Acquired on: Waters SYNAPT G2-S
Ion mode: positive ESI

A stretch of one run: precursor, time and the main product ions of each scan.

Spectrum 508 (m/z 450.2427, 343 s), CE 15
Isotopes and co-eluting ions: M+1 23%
masses = [164.9241, 181.0504, 217.0338, 228.1486, 228.8652, 236.1065, 260.0333, 265.0746, 275.0282, 275.1617, 276.1260, 277.1388, 278.1464, 316.1827, 323.2220, 327.1062, 340.0345, 354.0598, 385.1685, 410.7893, 434.1546, 450.2422]
heights = [35, 37, 80, 45, 33, 100, 69, 55, 94, 71, 41, 33, 41, 67, 98, 45, 47, 59, 35, 41, 63, 63]

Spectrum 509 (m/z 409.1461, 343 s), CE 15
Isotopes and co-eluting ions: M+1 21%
masses = [153.0222, 162.1366, 163.0004, 178.0049, 199.0384, 203.0379, 213.8611, 218.1069, 233.1196, 235.1216, 235.1294, 237.0273, 244.1272, 247.1750, 267.8484, 272.2858, 285.0355, 309.0840, 316.1892, 326.7941, 327.0290, 332.1215]
heights = [52, 88, 42, 69, 44, 88, 38, 75, 69, 55, 98, 38, 73, 39, 56, 48, 100, 45, 47, 41, 56, 41]

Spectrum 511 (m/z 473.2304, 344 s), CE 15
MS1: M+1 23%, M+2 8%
masses = [107.0858, 125.0571, 130.0868, 144.1023, 149.0970, 167.1032, 168.1112, 206.1099, 242.1367, 251.1277, 252.1296, 274.1091, 274.9014, 296.1862, 312.2150, 315.7828, 325.8311, 344.1800, 357.0723, 371.3856, 438.6689, 473.2293]
heights = [3, 4, 14, 15, 7, 4, 3, 4, 4, 33, 5, 4, 3, 6, 7, 4, 3, 3, 3, 4, 3, 100]

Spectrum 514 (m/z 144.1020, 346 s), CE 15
masses = [129.0691, 139.3418, 144.0987, 144.1028]
heights = [74, 41, 100, 73]

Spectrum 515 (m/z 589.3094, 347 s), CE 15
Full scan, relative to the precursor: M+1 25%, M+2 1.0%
masses = [188.9422, 292.0615, 292.1363, 306.3705, 311.1256, 315.1266, 320.1019, 326.1345, 360.1656, 361.6551, 367.1465, 379.1159, 413.1611, 420.9667, 431.1843, 452.7964, 474.0371, 497.7423, 500.2892, 545.1509, 556.6486, 589.3130]
heights = [29, 27, 26, 24, 26, 25, 30, 29, 60, 36, 34, 24, 39, 25, 35, 28, 34, 53, 26, 36, 27, 100]

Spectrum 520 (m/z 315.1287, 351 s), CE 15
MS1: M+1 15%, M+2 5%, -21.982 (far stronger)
masses = [107.0856, 108.0030, 127.8901, 130.9661, 139.9788, 145.0652, 149.0992, 150.9161, 158.8849, 168.0646, 169.1836, 171.1181, 183.1197, 189.9680, 209.0814, 210.8798, 211.9982, 216.8599, 227.8845, 263.0238, 279.0914, 309.8889]
heights = [67, 83, 63, 77, 44, 58, 46, 50, 46, 73, 100, 44, 44, 42, 44, 50, 52, 65, 44, 50, 54, 50]

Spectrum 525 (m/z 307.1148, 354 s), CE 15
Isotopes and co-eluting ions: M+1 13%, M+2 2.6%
masses = [120.9754, 121.1018, 129.0763, 137.0951, 162.0087, 171.0786, 173.0256, 182.1165, 189.1278, 192.8709, 201.0859, 202.8466, 207.0352, 207.8759, 209.8745, 210.8706, 210.8825, 224.1258, 227.8846, 250.1192, 250.9001, 251.9044]
heights = [6, 8, 4, 4, 4, 5, 6, 5, 4, 4, 5, 4, 4, 7, 100, 5, 6, 4, 10, 8, 10, 6]

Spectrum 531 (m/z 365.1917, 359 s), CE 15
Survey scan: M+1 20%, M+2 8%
masses = [129.9457, 131.0878, 139.9801, 142.0445, 145.0993, 147.0461, 148.1122, 155.0879, 163.1118, 187.0668, 209.1294, 221.0772, 234.1025, 238.8479, 253.1961, 261.0983, 272.2009, 277.1147, 279.8675, 304.0411, 309.1450, 329.0374]
heights = [60, 72, 60, 57, 41, 67, 67, 46, 41, 50, 45, 47, 76, 47, 50, 62, 90, 45, 100, 71, 48, 57]

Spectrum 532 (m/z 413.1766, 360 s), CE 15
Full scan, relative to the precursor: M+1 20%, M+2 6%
masses = [112.9892, 126.9488, 126.9720, 142.9435, 143.9523, 174.0585, 175.1120, 183.0931, 187.0011, 189.0192, 198.0685, 210.0166, 237.1426, 237.1477, 239.1182, 250.1622, 251.0826, 264.1838, 280.0909, 327.1598, 344.2937, 353.2233]
heights = [60, 50, 90, 71, 56, 90, 53, 74, 74, 55, 61, 84, 62, 51, 53, 52, 63, 55, 55, 53, 53, 100]

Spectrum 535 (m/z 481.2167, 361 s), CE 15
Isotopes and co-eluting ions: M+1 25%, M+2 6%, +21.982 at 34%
masses = [120.0813, 121.0884, 122.0965, 138.0919, 162.0907, 180.1018, 181.1055, 247.1816, 296.1143]
heights = [5, 3, 2, 6, 4, 100, 9, 3, 3]

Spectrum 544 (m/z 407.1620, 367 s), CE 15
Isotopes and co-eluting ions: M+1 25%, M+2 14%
masses = [107.9839, 119.0520, 131.0862, 133.0635, 137.1337, 147.0829, 148.0882, 149.1364, 175.1104, 187.0250, 217.1532, 217.1613, 218.0393, 220.8506, 232.0971, 235.1302, 239.1148, 300.1121, 344.2994, 347.7469, 368.0330, 374.1674]
heights = [32, 35, 33, 32, 41, 35, 32, 37, 65, 48, 37, 50, 35, 66, 35, 100, 34, 82, 52, 91, 42, 34]

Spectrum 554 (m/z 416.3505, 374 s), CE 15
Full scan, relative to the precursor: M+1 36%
masses = [105.0703, 109.1005, 133.1010, 146.0721, 149.1306, 159.0694, 159.1151, 166.9329, 176.0621, 194.0622, 203.8428, 215.1465, 240.1295, 243.1929, 262.2474, 287.0641, 297.0709, 299.1402, 339.8907, 358.1352, 377.9898, 416.3470]
heights = [5, 11, 5, 5, 6, 11, 6, 5, 6, 5, 5, 5, 5, 7, 5, 10, 6, 5, 6, 7, 6, 100]

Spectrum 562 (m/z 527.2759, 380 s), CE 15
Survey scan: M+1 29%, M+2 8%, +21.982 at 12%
masses = [129.0688, 131.0855, 144.0997, 171.1182, 185.1358, 199.1493, 235.1216, 239.1798, 279.2076, 282.8068, 298.2231, 303.2773, 307.0754, 315.2254, 315.2342, 333.2410, 351.2109, 352.2171, 354.0374, 355.2448, 356.1461, 384.0263]
heights = [48, 34, 18, 26, 37, 21, 23, 21, 34, 27, 27, 26, 25, 27, 44, 100, 44, 19, 21, 49, 19, 27]

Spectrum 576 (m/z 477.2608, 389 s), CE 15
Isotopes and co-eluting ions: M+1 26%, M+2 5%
masses = [101.9129, 112.0753, 120.0814, 123.0457, 123.9079, 138.0931, 153.1270, 157.1272, 169.0632, 180.1021, 232.1351, 255.1615, 271.2603, 296.1093, 300.1602, 302.1736, 303.1771, 304.1888, 356.1335, 374.9055, 385.3636, 477.2608]
heights = [11, 7, 6, 10, 9, 6, 8, 6, 6, 69, 6, 8, 6, 5, 5, 100, 24, 19, 5, 6, 7, 55]

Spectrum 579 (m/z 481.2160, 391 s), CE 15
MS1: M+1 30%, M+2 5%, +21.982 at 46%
masses = [120.0804, 121.0892, 160.0744, 162.0918, 166.0856, 180.1017, 181.1064, 186.0550, 245.1620, 246.0753, 247.0812, 248.0897, 264.0853, 276.1310, 296.1117, 305.1671, 305.1913, 307.1865, 320.1151, 338.1221, 356.1324, 481.2114]
heights = [6, 11, 7, 14, 4, 100, 15, 4, 4, 34, 4, 8, 29, 3, 10, 3, 4, 7, 4, 10, 22, 5]

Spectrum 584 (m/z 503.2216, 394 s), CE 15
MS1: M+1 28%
masses = [167.2120, 180.1025, 181.0544, 199.0200, 327.1664, 328.1706, 329.1345, 329.2088, 330.1368, 330.2125, 331.2200]
heights = [11, 4, 2, 4, 28, 7, 100, 7, 20, 3, 2]

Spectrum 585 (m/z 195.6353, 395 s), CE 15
masses = [107.0492, 111.0437, 113.9650, 115.0529, 125.0329, 127.0538, 131.0848, 132.0895, 134.8556, 137.0170, 142.1266, 150.1268, 151.0575, 152.0948, 153.0687, 154.0607, 155.0861, 165.0687, 166.0756, 176.0664]
heights = [32, 58, 87, 26, 36, 29, 23, 23, 25, 49, 23, 20, 41, 25, 32, 22, 100, 26, 59, 38]

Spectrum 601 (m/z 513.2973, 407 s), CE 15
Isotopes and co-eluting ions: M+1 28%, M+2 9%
masses = [107.0467, 118.0731, 119.0848, 128.0625, 130.0839, 144.1013, 162.1118, 167.0120, 221.0020, 253.3043, 288.7713, 310.1034, 334.2038, 340.2883, 341.1877, 371.0384, 401.6599, 452.2850, 475.1699, 489.1456, 513.2928, 513.3035]
heights = [18, 17, 24, 15, 21, 17, 35, 19, 14, 17, 15, 16, 19, 36, 14, 15, 15, 27, 14, 21, 100, 82]

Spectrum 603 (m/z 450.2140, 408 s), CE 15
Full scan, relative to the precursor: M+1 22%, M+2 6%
masses = [120.0525, 123.0823, 141.0188, 142.9683, 147.0422, 156.2049, 163.0818, 178.9572, 179.1439, 247.0676, 257.1537, 275.1610, 276.1589, 277.1446, 277.1735, 277.1822, 278.1853, 287.1951, 337.1835, 389.1271, 409.2039, 436.1956]
heights = [7, 6, 9, 7, 8, 22, 7, 7, 7, 7, 11, 100, 8, 8, 27, 12, 13, 7, 9, 6, 7, 8]

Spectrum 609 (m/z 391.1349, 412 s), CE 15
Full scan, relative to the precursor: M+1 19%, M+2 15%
masses = [105.0329, 106.0028, 138.0642, 145.0295, 149.0195, 149.0268, 149.1346, 155.0878, 176.9618, 178.1319, 190.0294, 198.1388, 199.1095, 217.1591, 224.1036, 242.1259, 290.1390, 311.0309, 317.0901, 325.0735, 332.1371, 334.2361]
heights = [38, 100, 30, 19, 33, 59, 30, 39, 27, 19, 21, 20, 30, 19, 21, 26, 18, 19, 37, 23, 31, 23]

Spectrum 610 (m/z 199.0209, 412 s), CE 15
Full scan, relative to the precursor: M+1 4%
masses = [105.0558, 105.0709, 112.9958, 112.9996, 115.9628, 116.0631, 117.0692, 130.0647, 142.0784, 145.1019, 151.0964, 159.1218, 160.9200, 173.1311, 189.0204]
heights = [41, 34, 65, 72, 55, 78, 69, 43, 37, 94, 31, 100, 33, 67, 49]

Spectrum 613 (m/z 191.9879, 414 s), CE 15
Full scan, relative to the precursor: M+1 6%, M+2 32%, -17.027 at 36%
masses = [111.0003, 111.0991, 112.0033, 112.9978, 116.0634, 129.0671, 133.0628, 133.0754, 140.9758, 151.0589, 152.0669, 152.1838, 165.0688]
heights = [100, 30, 15, 17, 10, 14, 10, 22, 34, 19, 23, 11, 13]

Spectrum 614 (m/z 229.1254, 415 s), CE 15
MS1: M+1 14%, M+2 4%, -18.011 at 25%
masses = [100.9561, 107.0502, 107.0870, 110.9971, 111.0024, 113.0486, 118.0667, 127.0203, 128.0657, 131.0853, 132.9085, 152.0625, 157.0551, 160.0836, 162.1031, 166.0952, 174.9331, 174.9605, 183.1174, 184.0229, 184.0385, 215.1066]
heights = [40, 58, 52, 100, 47, 57, 58, 60, 83, 83, 55, 52, 67, 81, 45, 43, 45, 98, 62, 43, 48, 50]

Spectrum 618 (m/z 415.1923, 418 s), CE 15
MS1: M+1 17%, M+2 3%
masses = [101.8972, 105.0689, 109.9964, 111.8906, 119.0849, 125.0956, 137.0805, 141.1123, 147.1152, 159.1158, 160.1225, 169.1019, 197.1372, 213.1644, 229.1954, 239.1616, 240.1090, 240.1646, 311.2738, 321.8071, 378.3175, 415.1925]
heights = [3, 6, 7, 5, 3, 4, 4, 24, 3, 5, 4, 3, 4, 4, 7, 100, 3, 24, 11, 3, 4, 16]

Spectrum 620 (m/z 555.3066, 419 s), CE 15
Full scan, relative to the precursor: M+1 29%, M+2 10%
masses = [103.0399, 146.0582, 151.1959, 162.1151, 180.0986, 271.0854, 274.0623, 299.9881, 335.0609, 339.0890, 345.3307, 350.0819, 383.1990, 384.2190, 388.7690, 408.2170, 412.0811, 438.0634, 453.2441, 467.2892, 475.2638, 555.3055]
heights = [10, 16, 8, 11, 9, 13, 10, 9, 10, 23, 10, 10, 17, 9, 11, 10, 10, 11, 9, 9, 9, 100]

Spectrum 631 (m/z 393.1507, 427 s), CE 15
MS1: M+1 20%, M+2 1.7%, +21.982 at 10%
masses = [124.0806, 129.0522, 130.9810, 131.0201, 132.9972, 136.1233, 148.0948, 157.0876, 181.0561, 224.8593, 231.1487, 240.2753, 246.2816, 257.8466, 264.0985, 278.0457, 279.7437, 309.2552, 313.8160, 345.8867, 360.4001, 362.1126]
heights = [34, 50, 37, 35, 31, 40, 34, 33, 100, 31, 29, 40, 41, 40, 30, 53, 33, 40, 33, 33, 31, 29]

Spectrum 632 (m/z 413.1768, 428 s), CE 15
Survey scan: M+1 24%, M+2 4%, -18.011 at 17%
masses = [110.9764, 129.0694, 131.0936, 135.9734, 137.1194, 139.1099, 142.9405, 148.0050, 178.9107, 183.1105, 190.0191, 191.1056, 199.0205, 201.1683, 237.8826, 239.1017, 241.1198, 318.2079, 321.6777, 357.8367, 397.3136, 413.1753]
heights = [31, 26, 26, 45, 29, 50, 31, 51, 50, 34, 31, 54, 40, 27, 32, 59, 100, 31, 29, 41, 46, 52]

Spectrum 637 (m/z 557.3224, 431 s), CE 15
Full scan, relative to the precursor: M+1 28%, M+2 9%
masses = [105.0714, 130.0504, 130.0855, 144.1012, 149.1318, 161.1350, 184.1407, 273.1636, 304.0894, 359.2192, 382.1930, 393.2058, 410.2350, 413.7505, 448.5045, 460.0316, 492.2375, 517.2079, 517.2194, 518.2229, 539.3189, 557.3230]
heights = [5, 11, 6, 7, 3, 3, 3, 3, 7, 7, 9, 3, 5, 4, 4, 3, 3, 4, 3, 6, 3, 100]

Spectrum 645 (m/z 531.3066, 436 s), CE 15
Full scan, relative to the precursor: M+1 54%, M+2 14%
masses = [126.0532, 130.0841, 130.0896, 144.1027, 162.0239, 179.1791, 225.1870, 240.1788, 256.1544, 309.2042, 310.2079, 315.2271, 322.1122, 355.1844, 358.2975, 366.7946, 370.2858, 486.2545, 489.2696, 491.2540, 513.2937, 531.3083]
heights = [4, 11, 4, 8, 6, 5, 5, 4, 4, 51, 9, 4, 5, 7, 18, 5, 4, 5, 5, 3, 4, 100]

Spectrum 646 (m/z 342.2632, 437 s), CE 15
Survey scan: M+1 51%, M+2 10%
masses = [111.1216, 130.9435, 144.1012, 148.9667, 164.8751, 169.1002, 175.1215, 181.1649, 184.0414, 195.0365, 204.0802, 223.1516, 237.1619, 239.1780, 240.2283, 241.1298, 254.1288, 283.1881, 284.7533, 297.1679, 300.8354, 342.2624]
heights = [29, 26, 31, 24, 27, 30, 89, 52, 48, 69, 38, 49, 26, 24, 49, 25, 39, 86, 30, 36, 25, 100]

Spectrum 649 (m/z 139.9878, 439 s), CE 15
masses = [110.9602, 123.4314, 124.1124]
heights = [22, 100, 15]

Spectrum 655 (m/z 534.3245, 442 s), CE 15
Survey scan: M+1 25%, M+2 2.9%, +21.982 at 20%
masses = [161.0574, 175.1077, 239.9265, 240.2381, 241.0653, 278.1828, 296.3328, 317.1013, 323.2593, 336.3970, 338.0381, 358.2293, 361.1889, 361.2694, 432.7769, 458.5615, 479.3429, 495.1513, 496.0484, 500.7852, 502.2228, 534.3221]
heights = [16, 12, 18, 14, 100, 32, 12, 18, 13, 14, 24, 12, 16, 14, 11, 12, 14, 23, 18, 19, 15, 14]

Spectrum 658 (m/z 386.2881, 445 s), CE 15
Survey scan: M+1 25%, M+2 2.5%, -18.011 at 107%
masses = [114.9328, 117.9071, 119.9536, 141.0157, 187.0943, 202.0197, 204.8287, 207.0685, 214.8281, 222.0820, 223.0721, 232.0383, 237.1600, 240.0573, 243.0247, 272.1134, 276.1387, 284.7921, 286.7882, 345.1975, 345.2285, 357.1010]
heights = [32, 87, 28, 32, 32, 47, 34, 28, 57, 34, 28, 28, 100, 34, 60, 42, 28, 26, 42, 28, 34, 43]

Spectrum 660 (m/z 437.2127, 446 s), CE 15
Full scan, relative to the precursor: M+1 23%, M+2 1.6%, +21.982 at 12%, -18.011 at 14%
masses = [181.0738, 222.9656, 234.9381, 240.8527, 243.8798, 260.1444, 261.1811, 262.1900, 269.1230, 273.0755, 280.8621, 282.7690, 313.7777, 325.3013, 336.6725, 356.3415, 366.9270, 372.4098, 374.0349, 380.8136, 421.8383, 437.2085]
heights = [30, 21, 17, 19, 21, 17, 100, 20, 20, 17, 22, 19, 20, 18, 29, 18, 23, 23, 17, 20, 17, 100]

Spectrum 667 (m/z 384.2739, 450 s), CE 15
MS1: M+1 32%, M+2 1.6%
masses = [109.1016, 133.1009, 144.1000, 172.0772, 174.1276, 178.9766, 181.1591, 205.1555, 220.8332, 225.8006, 230.0936, 241.0484, 264.7865, 281.2257, 316.7998, 323.2519, 345.8109, 349.7304, 365.9855, 378.4216, 378.8145, 384.2760]
heights = [13, 16, 11, 16, 21, 12, 11, 13, 13, 15, 12, 11, 11, 8, 15, 18, 9, 13, 17, 13, 21, 100]

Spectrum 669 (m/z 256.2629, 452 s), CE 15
masses = [111.0838, 112.9698, 127.0551, 129.0720, 134.9755, 143.9454, 152.0646, 154.0766, 156.8900, 169.0987, 198.9292, 206.8246, 213.0888, 243.0545]
heights = [58, 83, 44, 86, 42, 75, 53, 53, 44, 81, 42, 100, 42, 94]

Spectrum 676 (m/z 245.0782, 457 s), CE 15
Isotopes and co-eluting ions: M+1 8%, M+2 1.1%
masses = [128.0635, 131.0883, 131.9513, 145.1047, 148.0825, 148.9171, 154.0636, 190.9362, 193.0433]
heights = [47, 100, 42, 87, 33, 42, 31, 49, 38]

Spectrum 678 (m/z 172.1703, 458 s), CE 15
masses = [108.1311, 115.0820, 116.0593, 118.9864, 122.0259, 127.0559, 128.8608, 135.0398, 135.0883, 144.0351, 163.8736]
heights = [25, 35, 53, 32, 39, 100, 32, 37, 46, 32, 24]

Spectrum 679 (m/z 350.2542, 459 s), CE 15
masses = [109.0994, 109.1114, 115.0561, 115.0961, 133.1032, 136.9932, 139.0414, 142.0788, 175.8770, 192.0730, 207.2467, 216.1204, 218.8469, 227.0890, 233.0437, 236.0276, 245.0894, 247.1220, 261.1448, 281.0298, 282.1393, 287.1744]
heights = [65, 31, 73, 100, 35, 47, 33, 53, 43, 37, 31, 53, 43, 57, 41, 82, 41, 37, 35, 78, 39, 37]

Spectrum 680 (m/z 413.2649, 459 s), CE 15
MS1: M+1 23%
masses = [131.0870, 133.1005, 154.9709, 161.1356, 177.1284, 179.1431, 187.1447, 189.0955, 189.1305, 202.9986, 229.1565, 239.1621, 240.1637, 241.1879, 245.1512, 275.3204, 309.2223, 323.2794, 326.2651, 341.6564, 413.2612, 413.2702]
heights = [33, 70, 33, 26, 26, 100, 24, 26, 40, 35, 23, 25, 33, 33, 31, 31, 26, 47, 55, 33, 54, 60]

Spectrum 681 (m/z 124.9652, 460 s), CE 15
masses = [125.0801]
heights = [100]

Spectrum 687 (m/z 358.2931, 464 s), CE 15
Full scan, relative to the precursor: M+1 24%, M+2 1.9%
masses = [130.0664, 135.1178, 136.0977, 182.8855, 209.1318, 210.0912, 215.0760, 273.1096, 317.1273]
heights = [81, 100, 72, 69, 85, 85, 58, 96, 81]

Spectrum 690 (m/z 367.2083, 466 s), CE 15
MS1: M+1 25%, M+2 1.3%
masses = [120.9454, 123.0362, 125.9208, 147.1183, 151.1663, 167.0249, 173.8336, 174.0117, 186.8013, 204.0924, 205.0759, 221.0659, 294.3076, 304.9824, 316.9232, 322.1475, 322.7294, 326.3001, 328.2556, 344.0884, 357.0558, 367.2046]
heights = [31, 33, 31, 35, 31, 58, 31, 30, 31, 36, 30, 36, 35, 36, 36, 31, 33, 40, 38, 34, 35, 100]

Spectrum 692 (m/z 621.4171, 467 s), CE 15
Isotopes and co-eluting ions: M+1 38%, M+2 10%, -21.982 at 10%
masses = [121.1013, 131.0844, 147.1152, 147.1202, 174.1335, 189.1648, 241.0281, 253.1959, 255.2104, 256.2143, 267.2397, 273.2224, 327.3453, 411.2985, 435.2690, 447.3111, 468.3867, 492.2690, 529.7148, 547.9164, 612.6606, 621.4152]
heights = [5, 4, 6, 9, 4, 4, 22, 4, 57, 9, 5, 7, 4, 3, 4, 4, 5, 4, 6, 4, 4, 100]

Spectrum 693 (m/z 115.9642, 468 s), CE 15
masses = [116.0475]
heights = [100]

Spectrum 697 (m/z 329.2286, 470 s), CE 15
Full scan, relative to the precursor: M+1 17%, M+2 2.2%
masses = [122.9742, 127.0536, 135.0797, 146.0573, 148.0362, 158.0573, 158.0990, 160.0787, 163.0542, 168.0808, 170.0583, 181.0914, 182.1308, 183.1175, 189.0534, 218.0846, 247.8860, 257.1898, 283.0936, 312.1924, 313.2036, 329.2259]
heights = [32, 30, 31, 55, 27, 61, 21, 54, 24, 28, 34, 43, 57, 40, 36, 52, 24, 22, 21, 29, 39, 100]

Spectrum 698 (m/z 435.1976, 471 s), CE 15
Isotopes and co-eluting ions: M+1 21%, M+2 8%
masses = [132.1025, 140.0690, 153.0208, 156.0934, 259.1671, 318.2221, 327.8336, 377.2640, 390.8535, 407.4495]
heights = [47, 47, 75, 84, 44, 100, 69, 59, 59, 88]

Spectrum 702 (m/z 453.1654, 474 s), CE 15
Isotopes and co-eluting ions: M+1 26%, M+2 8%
masses = [116.9353, 120.9950, 130.9711, 137.1130, 172.9753, 236.7874, 237.2697, 252.8214, 253.9893, 254.7571, 264.9341, 271.1535, 300.3320, 309.2425, 324.6875, 344.1145, 356.6735, 386.9160, 387.3052, 402.8305, 443.7138, 453.1666]
heights = [56, 65, 56, 65, 75, 51, 72, 71, 88, 51, 50, 66, 59, 57, 51, 53, 69, 54, 59, 100, 60, 95]

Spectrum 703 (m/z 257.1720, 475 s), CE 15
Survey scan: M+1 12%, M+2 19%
masses = [109.1022, 117.9595, 118.0712, 119.1564, 131.0636, 173.1103, 174.8667, 175.8525, 192.9526, 205.0320, 209.0427, 235.7596, 240.0962, 249.0642, 250.0169, 253.7615, 257.1690]
heights = [30, 37, 33, 41, 100, 48, 30, 59, 57, 30, 50, 65, 41, 61, 39, 52, 42]

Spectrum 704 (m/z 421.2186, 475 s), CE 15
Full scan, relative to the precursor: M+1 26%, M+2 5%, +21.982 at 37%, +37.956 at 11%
masses = [173.0621, 219.0320, 247.0277, 261.9063, 268.2275, 306.8645, 330.8513, 337.3278, 341.2604, 376.7546, 379.9160, 383.1042, 385.8873, 421.2196]
heights = [14, 10, 27, 10, 100, 9, 9, 14, 11, 15, 27, 16, 13, 8]

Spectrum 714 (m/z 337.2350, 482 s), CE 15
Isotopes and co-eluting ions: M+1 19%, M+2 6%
masses = [100.9264, 119.0985, 146.9078, 175.0794, 192.9373, 196.8641, 209.2516, 209.8105, 217.8840, 245.8289, 246.9847, 266.0326, 268.9544, 271.1311, 272.3044, 276.7639, 280.3375, 297.7206, 299.3330, 304.2878, 312.7035, 337.2313]
heights = [39, 36, 44, 30, 27, 43, 49, 32, 31, 33, 49, 28, 31, 40, 47, 63, 33, 61, 29, 29, 68, 100]

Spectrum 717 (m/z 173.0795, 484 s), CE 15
masses = [128.0597, 129.0669, 134.0857, 158.0972]
heights = [25, 100, 41, 62]

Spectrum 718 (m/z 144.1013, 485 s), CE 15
masses = [103.9555]
heights = [100]

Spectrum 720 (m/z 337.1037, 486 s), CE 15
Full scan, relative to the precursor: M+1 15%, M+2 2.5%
masses = [116.0923, 118.1056, 119.0924, 119.8663, 148.9496, 172.1317, 177.2182, 185.9170, 186.2210, 210.0299, 244.8396, 265.9487, 269.9200, 274.0794, 274.9027, 277.0345, 290.7080, 299.0306, 304.1240, 311.6902, 331.9979, 337.1051]
heights = [24, 23, 20, 17, 33, 35, 19, 17, 21, 18, 21, 26, 28, 40, 24, 24, 23, 20, 21, 25, 21, 100]

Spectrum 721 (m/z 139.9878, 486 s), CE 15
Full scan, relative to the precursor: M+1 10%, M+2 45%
masses = [100.9532, 115.0537, 116.0029, 134.9745]
heights = [84, 100, 84, 66]

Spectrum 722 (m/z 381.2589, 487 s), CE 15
masses = [129.0719, 132.8456, 139.0747, 185.0104, 191.2048, 192.8767, 203.1737, 239.1612, 245.8857, 253.1123, 269.1106, 284.8275, 284.8783, 297.2142, 329.7437, 344.7899, 357.1711, 365.3876]
heights = [15, 8, 11, 9, 11, 8, 19, 13, 100, 15, 12, 8, 11, 28, 16, 22, 60, 18]

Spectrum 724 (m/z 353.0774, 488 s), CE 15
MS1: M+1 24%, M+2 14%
masses = [100.9672, 105.0705, 107.0846, 114.9005, 132.0537, 140.8744, 144.0886, 168.0993, 176.8606, 180.9813, 197.1355, 210.8808, 228.0668, 230.1140, 230.1398, 268.1431, 303.8039, 310.1971]
heights = [36, 100, 55, 64, 61, 36, 83, 40, 43, 45, 69, 43, 36, 60, 57, 38, 52, 90]

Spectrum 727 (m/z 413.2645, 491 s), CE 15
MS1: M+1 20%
masses = [164.1028, 205.0645, 212.1998, 227.9122, 246.1287, 253.0270, 271.0802, 279.0259, 301.0710, 302.1451, 313.8004, 321.2175, 325.1383, 336.2878, 356.3488, 413.2592]
heights = [46, 80, 43, 97, 40, 46, 51, 57, 69, 69, 43, 43, 100, 80, 66, 94]

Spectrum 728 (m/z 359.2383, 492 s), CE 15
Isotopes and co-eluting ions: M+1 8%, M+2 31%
masses = [142.8981, 290.9936, 346.0935, 359.2386]
heights = [1, 1, 1, 100]

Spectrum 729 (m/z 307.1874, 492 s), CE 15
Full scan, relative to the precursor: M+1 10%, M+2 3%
masses = [131.1046, 136.9995, 222.9369, 237.1455, 240.9488, 253.0510, 275.0311]
heights = [100, 66, 69, 62, 78, 47, 47]
